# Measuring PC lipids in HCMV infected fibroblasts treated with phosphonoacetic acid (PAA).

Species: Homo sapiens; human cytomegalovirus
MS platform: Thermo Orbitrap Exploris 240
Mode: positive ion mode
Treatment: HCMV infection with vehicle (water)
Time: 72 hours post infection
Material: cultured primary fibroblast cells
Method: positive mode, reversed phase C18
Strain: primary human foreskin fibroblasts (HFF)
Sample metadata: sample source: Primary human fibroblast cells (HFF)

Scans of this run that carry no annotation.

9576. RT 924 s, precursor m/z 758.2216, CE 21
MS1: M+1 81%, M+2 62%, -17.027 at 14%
149.0449;10, 184.0738;4, 221.0846;7, 239.0953;5, 281.0510;17
285.0110;4, 299.0618;31, 341.0179;8, 355.0695;12, 359.0286;15
415.0361;14, 429.0888;12, 503.1057;10, 758.2210;100

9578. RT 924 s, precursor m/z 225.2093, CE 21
88.1120;23, 100.1120;91, 102.1276;100

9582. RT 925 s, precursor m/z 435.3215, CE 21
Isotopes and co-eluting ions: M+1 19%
84.8992;25, 112.9147;25, 355.6667;31, 372.4472;28, 435.3237;100

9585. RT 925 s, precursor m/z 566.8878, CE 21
61.9678;26, 64.9775;43, 158.9639;100, 282.2800;62, 282.2982;43
283.2831;52, 300.3091;40, 309.3265;26, 311.3139;71, 323.0382;32
327.3363;61, 328.3402;65, 334.6910;30, 430.9136;36

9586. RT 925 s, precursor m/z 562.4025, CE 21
88.1121;100, 101.0869;22, 266.0193;19, 323.7033;20, 408.7464;22
438.9106;18, 562.4005;45

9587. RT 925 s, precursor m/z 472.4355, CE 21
101.9933;47, 102.1278;100, 157.9446;43, 250.9077;38

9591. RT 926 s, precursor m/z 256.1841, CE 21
88.0757;1, 194.0092;4, 256.1840;100

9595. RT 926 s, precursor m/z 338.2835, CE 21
97.1011;6, 256.2635;78, 303.3044;7, 321.3151;18, 338.2859;100

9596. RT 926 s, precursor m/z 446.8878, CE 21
104.0756;21, 116.9848;20, 131.0290;20, 149.0236;62, 174.9379;75
203.0850;100, 222.1051;21

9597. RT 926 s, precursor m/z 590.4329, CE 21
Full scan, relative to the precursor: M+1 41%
67.0994;18, 102.1277;100, 109.1397;16, 194.2121;17, 331.8441;19
584.7982;19

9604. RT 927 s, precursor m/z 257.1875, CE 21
88.0759;1, 162.0603;1, 195.0124;4, 196.0056;1, 253.9366;1
257.1875;100

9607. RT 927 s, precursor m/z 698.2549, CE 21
94.0155;20, 154.9247;19, 221.0842;54, 225.0429;33, 239.0959;42
265.2244;22, 295.1032;50, 299.0626;47, 369.1220;47, 698.2565;100

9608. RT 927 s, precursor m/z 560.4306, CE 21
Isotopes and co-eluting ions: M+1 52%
73.0220;40, 103.9043;36, 125.9753;32, 133.1599;36, 158.9640;100
170.1540;70, 202.0898;69, 240.0585;37, 415.1644;37, 436.1122;42
448.8755;33

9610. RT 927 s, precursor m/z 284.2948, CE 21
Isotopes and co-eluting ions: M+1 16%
284.0549;1, 284.2946;100

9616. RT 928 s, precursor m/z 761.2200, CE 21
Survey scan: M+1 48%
80.9479;10, 103.1399;10, 132.9379;11, 158.9647;11, 184.0735;61
215.2435;9, 281.0517;10, 297.7946;14, 298.3132;10, 299.0618;17
538.1627;10, 569.6428;11, 575.5045;12, 761.2180;100

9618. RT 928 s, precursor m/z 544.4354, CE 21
67.0732;41, 128.1456;41, 135.0802;49, 148.8849;41, 162.9894;47
227.0843;100, 245.1926;45, 254.1481;52, 339.8878;52, 398.8280;48
490.9656;43, 513.9058;44, 517.0945;54, 525.8697;42

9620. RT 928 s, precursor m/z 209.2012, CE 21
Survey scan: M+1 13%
149.0233;4, 167.0338;1, 209.2011;100

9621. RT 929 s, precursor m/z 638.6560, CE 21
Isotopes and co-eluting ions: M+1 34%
70.0592;4, 102.1277;100, 102.8888;4, 104.0341;4, 132.9497;4
167.2119;5, 174.0859;5, 281.2950;6, 282.2794;5, 408.6896;5
537.5332;17, 565.5646;8, 626.1176;5, 638.6557;20

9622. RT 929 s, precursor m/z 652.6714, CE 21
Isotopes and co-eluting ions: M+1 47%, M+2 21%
88.1121;100, 107.9667;9, 126.9489;8, 156.9793;7, 163.9257;8
178.7898;8, 238.7721;9, 246.0134;8, 260.1097;8, 310.7268;7
350.9275;7, 432.2002;8, 565.5649;14, 652.6724;39

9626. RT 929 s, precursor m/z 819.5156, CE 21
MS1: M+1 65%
103.1184;21, 156.1380;22, 156.1752;44, 203.0859;100, 225.7444;21
311.8504;24, 452.8361;21

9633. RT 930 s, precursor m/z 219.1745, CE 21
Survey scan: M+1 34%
186.9476;2, 219.1742;100

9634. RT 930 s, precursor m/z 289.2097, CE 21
55.8963;14, 88.1120;100, 101.9170;12, 278.3107;13

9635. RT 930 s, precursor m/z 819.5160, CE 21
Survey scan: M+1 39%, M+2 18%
152.9995;92, 252.8215;100, 253.9148;83, 364.9495;99, 421.9604;96
754.2449;87

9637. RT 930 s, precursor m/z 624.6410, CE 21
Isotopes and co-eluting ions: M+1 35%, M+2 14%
88.1122;100, 115.8571;18, 225.0430;18, 247.0346;17, 371.0786;17
513.2544;35, 566.5672;28, 569.3188;38

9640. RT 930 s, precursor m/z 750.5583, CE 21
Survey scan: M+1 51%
88.1120;100, 750.5585;62

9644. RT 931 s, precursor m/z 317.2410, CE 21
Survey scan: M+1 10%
102.1277;100, 150.0741;10, 166.8254;9, 185.0626;11, 254.0067;11

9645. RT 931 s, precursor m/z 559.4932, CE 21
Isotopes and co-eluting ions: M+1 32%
168.1130;57, 192.2316;51, 357.9658;53, 417.9005;62, 420.3997;54
449.5048;62, 475.3990;85, 517.4467;100

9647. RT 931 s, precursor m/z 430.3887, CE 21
53.0340;4, 60.0809;15, 64.0366;4, 64.9774;10, 98.9840;6
102.9616;5, 102.9966;4, 158.9641;100, 332.1577;4, 430.3895;7

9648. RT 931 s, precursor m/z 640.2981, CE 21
89.0567;13, 95.9538;11, 102.1276;100, 109.9007;12, 130.0643;12
222.1144;12, 380.3162;13, 416.7182;13, 549.9630;13, 604.2014;12
638.3621;12

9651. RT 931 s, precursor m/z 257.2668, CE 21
68.0820;1, 119.9384;1, 194.0087;1, 195.0131;3, 196.0051;1
245.2723;1, 257.2670;100

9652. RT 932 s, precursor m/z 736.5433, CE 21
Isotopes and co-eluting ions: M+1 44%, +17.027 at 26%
90.9361;3, 98.9691;3, 135.0477;2, 359.7728;3, 362.2205;2
551.3258;5, 607.3904;10, 644.2877;3, 663.4541;10, 696.3129;3
736.5423;100

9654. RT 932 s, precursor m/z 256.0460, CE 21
88.0757;7, 125.1073;11, 194.0093;57, 256.0460;100

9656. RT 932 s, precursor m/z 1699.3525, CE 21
154.4546;76, 162.4147;90, 189.6064;79, 212.2585;73, 326.5574;79
410.1040;89, 496.4808;100, 763.0232;90, 1187.6415;86, 1257.5295;99
1288.2609;98

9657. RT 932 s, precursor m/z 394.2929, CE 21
80.9131;38, 149.0231;42, 150.0268;44, 167.8964;35, 202.0897;68
209.1174;100, 220.7894;38, 239.8955;37, 261.2422;37, 394.2978;67

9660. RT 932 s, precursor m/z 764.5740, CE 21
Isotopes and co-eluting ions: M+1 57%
102.1276;100, 764.5736;38

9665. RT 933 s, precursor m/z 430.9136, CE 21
60.0807;15, 64.9775;10, 65.0829;3, 158.9639;100, 192.2444;3
369.8843;3, 430.9153;14

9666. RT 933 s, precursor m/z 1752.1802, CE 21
162.3846;95, 181.4413;90, 213.0423;75, 244.4046;96, 363.7034;100
407.8886;77, 440.4380;74, 775.0106;80, 798.3407;91, 1328.7720;83

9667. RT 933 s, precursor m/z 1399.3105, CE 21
147.1177;8, 177.1642;7, 202.0900;12, 315.8921;7, 349.0489;7
731.1025;8, 1065.7124;7, 1399.3143;100

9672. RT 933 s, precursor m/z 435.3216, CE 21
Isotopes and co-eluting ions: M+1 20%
55.9703;19, 56.9571;22, 316.3521;21, 414.2548;24, 426.0775;23
435.3255;100

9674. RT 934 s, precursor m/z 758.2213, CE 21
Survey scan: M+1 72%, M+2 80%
149.0449;7, 167.0552;4, 196.8778;3, 221.0844;3, 239.0941;6
281.0513;18, 299.0620;24, 341.0179;8, 355.0696;14, 359.0295;12
415.0381;14, 429.0886;15, 503.1077;11, 758.2220;100

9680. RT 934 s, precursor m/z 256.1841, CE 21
125.1072;1, 174.1057;1, 194.0091;5, 256.1841;100

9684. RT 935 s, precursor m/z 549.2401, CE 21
116.9617;58, 133.9128;47, 149.0441;53, 177.8584;47, 342.8637;47
347.4102;50, 403.8636;47, 413.2646;100, 427.2574;51

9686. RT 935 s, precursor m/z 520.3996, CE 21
92.9428;83, 101.9133;72, 277.2965;88, 283.7138;73, 298.3182;88
394.8327;76, 465.8979;100, 482.0849;86, 484.1176;82

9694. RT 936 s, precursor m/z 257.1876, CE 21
113.8781;1, 148.9055;1, 164.8405;1, 195.0125;4, 196.0049;2
240.0006;1, 257.1876;100

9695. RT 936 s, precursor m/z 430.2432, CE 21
60.0809;11, 64.9773;11, 158.9640;100, 202.0899;8, 311.2952;6
354.7181;4, 430.2429;62

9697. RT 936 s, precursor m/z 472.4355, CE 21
55.0459;26, 56.9170;27, 74.0748;28, 102.1278;100, 136.9048;27
216.0343;27, 218.8701;28, 469.8093;28

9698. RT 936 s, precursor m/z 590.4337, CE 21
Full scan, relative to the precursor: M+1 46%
90.9563;17, 102.1278;100, 134.8362;20, 225.1046;20, 356.3657;21
368.0290;20, 369.3367;19, 389.9717;19, 590.4324;33

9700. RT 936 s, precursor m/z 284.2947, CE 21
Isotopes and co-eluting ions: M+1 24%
284.0555;1, 284.2947;100

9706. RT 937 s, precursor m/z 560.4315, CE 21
88.1121;56, 158.9638;100, 228.2611;55, 243.1679;62, 252.2896;59

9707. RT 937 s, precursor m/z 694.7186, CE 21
102.1278;100, 105.1077;26, 202.0665;49, 679.0259;27, 694.7141;49

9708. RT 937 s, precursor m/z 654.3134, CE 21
86.0663;17, 88.1120;100, 201.0714;18, 280.2571;17, 474.0067;16
481.6632;16

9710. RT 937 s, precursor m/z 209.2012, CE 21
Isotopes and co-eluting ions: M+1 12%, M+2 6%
149.0233;4, 167.0338;1, 209.2011;100

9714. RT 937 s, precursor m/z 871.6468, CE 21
112.1354;8, 209.2012;100, 308.6970;8, 427.6554;9, 439.2157;8
510.4896;8, 524.9366;9, 537.1912;8, 818.1728;9

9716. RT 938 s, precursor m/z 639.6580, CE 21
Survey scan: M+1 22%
82.0040;16, 102.1276;100, 103.1308;21, 130.0161;14, 133.9826;16
200.9188;16, 363.9977;16, 405.3188;16, 538.5379;19, 639.6599;33

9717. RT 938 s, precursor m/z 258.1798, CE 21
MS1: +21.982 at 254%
79.0532;3, 90.9111;3, 121.0341;4, 196.0052;12, 258.1788;100

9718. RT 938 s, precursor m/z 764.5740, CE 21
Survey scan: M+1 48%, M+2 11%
102.1276;100, 103.1313;16, 246.0585;12, 442.9734;11, 567.7195;13
706.0592;11

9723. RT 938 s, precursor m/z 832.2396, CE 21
170.1906;10, 183.9005;8, 221.0847;20, 239.0955;10, 268.2822;7
281.0510;8, 299.0618;27, 355.0698;56, 359.0286;11, 415.0347;16
460.4278;7, 558.8483;8, 697.6038;8, 832.2358;100

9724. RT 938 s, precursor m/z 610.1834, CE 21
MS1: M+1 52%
74.0965;8, 88.8952;8, 103.8779;8, 149.0452;8, 187.2180;7
239.0952;13, 247.7274;8, 299.0626;8, 355.0696;57, 363.7898;9
415.0357;9, 521.6722;8, 610.1837;100

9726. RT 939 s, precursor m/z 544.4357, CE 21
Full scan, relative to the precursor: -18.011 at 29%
82.0888;77, 175.8874;82, 227.0836;100, 393.7087;87, 396.3507;86
484.2901;97, 537.1443;92

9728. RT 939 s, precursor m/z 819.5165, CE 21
156.1750;100, 202.0897;53, 423.4960;35, 625.1444;38, 677.2012;40
775.6603;35

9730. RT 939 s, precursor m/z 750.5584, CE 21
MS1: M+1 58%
88.1120;100, 750.5580;58

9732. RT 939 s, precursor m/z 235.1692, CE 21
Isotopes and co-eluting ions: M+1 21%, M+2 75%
179.1061;2, 235.1691;100

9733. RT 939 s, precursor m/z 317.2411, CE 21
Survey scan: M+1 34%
102.1278;100, 119.1192;10, 203.0851;51

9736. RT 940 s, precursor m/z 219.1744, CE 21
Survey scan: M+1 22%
49.0785;2, 58.9645;2, 91.9707;2, 98.9397;2, 219.1743;100

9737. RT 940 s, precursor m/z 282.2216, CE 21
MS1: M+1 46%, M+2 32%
59.3676;4, 62.2309;5, 66.9202;4, 80.5655;4, 136.3804;4
155.6027;4, 261.6282;4, 282.2218;100

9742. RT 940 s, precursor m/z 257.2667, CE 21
67.0954;1, 90.9375;1, 177.1601;1, 195.0127;1, 196.0049;2
215.1613;1, 225.7476;1, 252.9991;1, 257.2668;100

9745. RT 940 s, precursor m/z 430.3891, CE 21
60.9936;5, 64.9774;10, 88.8800;4, 97.9240;5, 158.9640;100
199.9107;4, 311.2942;6, 322.9500;4, 430.3891;10

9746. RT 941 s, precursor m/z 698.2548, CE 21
102.8496;15, 185.2333;15, 221.0845;23, 225.0428;25, 239.0953;30
276.0104;15, 281.0516;23, 295.1029;33, 315.7176;15, 369.1227;27
474.7206;16, 528.1553;16, 597.5198;15, 698.2535;100

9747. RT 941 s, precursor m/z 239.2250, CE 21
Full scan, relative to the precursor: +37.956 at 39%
70.9940;7, 81.0258;7, 89.0597;12, 102.1277;100, 239.2249;10

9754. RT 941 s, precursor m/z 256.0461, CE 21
88.0758;10, 125.1074;9, 194.0092;62, 207.1854;8, 256.0460;100

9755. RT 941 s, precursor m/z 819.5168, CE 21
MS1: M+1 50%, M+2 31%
202.8081;100, 233.0482;79, 399.3878;84, 465.7670;92

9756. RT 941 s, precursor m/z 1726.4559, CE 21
151.8114;98, 195.9816;77, 639.8246;94, 640.4698;81, 904.8237;92
976.5310;95, 1231.4897;98, 1516.1426;90, 1521.2386;100

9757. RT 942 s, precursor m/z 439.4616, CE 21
51.1776;100, 57.3229;75, 64.8882;77, 79.8178;68, 139.1391;79
418.6412;81, 423.8223;79

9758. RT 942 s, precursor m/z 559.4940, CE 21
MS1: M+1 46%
64.9774;36, 125.9974;33, 153.1962;43, 182.0212;39, 185.0420;41
439.2199;38, 517.4470;100

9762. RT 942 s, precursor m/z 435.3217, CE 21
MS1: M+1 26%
92.9971;25, 213.2071;26, 321.2505;32, 429.1440;25, 435.3259;100

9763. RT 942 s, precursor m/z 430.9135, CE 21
60.0808;9, 64.9775;11, 78.9428;3, 136.9421;4, 158.9640;100
192.9875;3, 271.9501;4, 297.1223;3, 430.9143;21

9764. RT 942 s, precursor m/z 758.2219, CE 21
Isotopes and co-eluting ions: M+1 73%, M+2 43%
149.0451;9, 221.0847;7, 239.0953;5, 281.0515;13, 285.0106;3
299.0617;26, 341.0179;5, 355.0703;12, 359.0299;13, 403.3216;3
415.0362;10, 429.0884;10, 503.1079;12, 758.2213;100

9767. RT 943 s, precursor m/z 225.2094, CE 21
64.0143;8, 88.1121;23, 100.1120;100, 102.1277;100

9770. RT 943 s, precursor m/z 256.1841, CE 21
125.1073;1, 194.0092;5, 256.1841;100

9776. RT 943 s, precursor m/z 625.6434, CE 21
67.0952;17, 88.1120;100, 124.1214;16, 138.0987;16, 184.0663;16
202.0898;27, 211.8558;17, 315.1493;15, 324.7517;18, 513.2562;52
558.6526;17, 569.3213;23, 594.1552;16, 625.6401;47

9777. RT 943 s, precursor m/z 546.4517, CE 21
60.9118;34, 156.1383;100, 177.8144;33, 208.0161;33, 261.3185;40
287.1477;33, 409.7833;36, 418.7572;42, 512.2806;31, 538.3202;37

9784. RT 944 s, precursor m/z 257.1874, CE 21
55.0271;1, 88.0759;1, 109.1040;1, 122.1472;1, 195.0127;3
196.0058;1, 257.1876;100

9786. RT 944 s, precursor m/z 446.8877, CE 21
125.8613;54, 149.0237;78, 158.9501;50, 174.9377;100, 179.0336;46
202.0898;82, 320.0565;45

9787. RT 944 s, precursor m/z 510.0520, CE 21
55.0189;85, 64.0672;85, 86.0727;80, 163.9485;83, 199.2292;100
235.7539;74

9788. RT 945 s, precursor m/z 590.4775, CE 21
102.1277;100, 140.0060;14, 178.0122;18, 352.8291;15, 408.0181;15
468.1261;14

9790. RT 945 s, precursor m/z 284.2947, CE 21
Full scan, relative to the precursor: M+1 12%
284.0561;1, 284.2947;100

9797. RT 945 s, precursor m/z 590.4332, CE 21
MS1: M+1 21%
64.9774;17, 67.9974;15, 81.9604;14, 102.1277;100, 107.0989;13
115.9347;13, 140.0887;13, 318.1676;17, 344.0261;18, 536.9815;16
590.4294;39

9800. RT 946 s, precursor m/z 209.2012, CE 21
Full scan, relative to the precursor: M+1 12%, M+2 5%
149.0233;4, 167.0339;1, 209.2011;100

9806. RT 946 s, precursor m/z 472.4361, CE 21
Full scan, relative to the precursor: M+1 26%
79.0393;28, 102.1279;100, 122.9415;33, 159.0674;26

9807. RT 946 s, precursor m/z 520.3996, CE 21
84.9896;59, 102.1276;100, 147.9878;62, 210.8655;61, 281.1790;66
434.9640;74, 510.4418;60

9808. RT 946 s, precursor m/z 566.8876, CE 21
158.9642;68, 281.2961;40, 282.2791;47, 282.2986;52, 283.2819;71
299.3058;65, 300.3089;35, 310.3097;61, 310.3305;40, 311.3139;100
328.3393;61, 407.7150;35, 416.0255;32, 430.9138;51
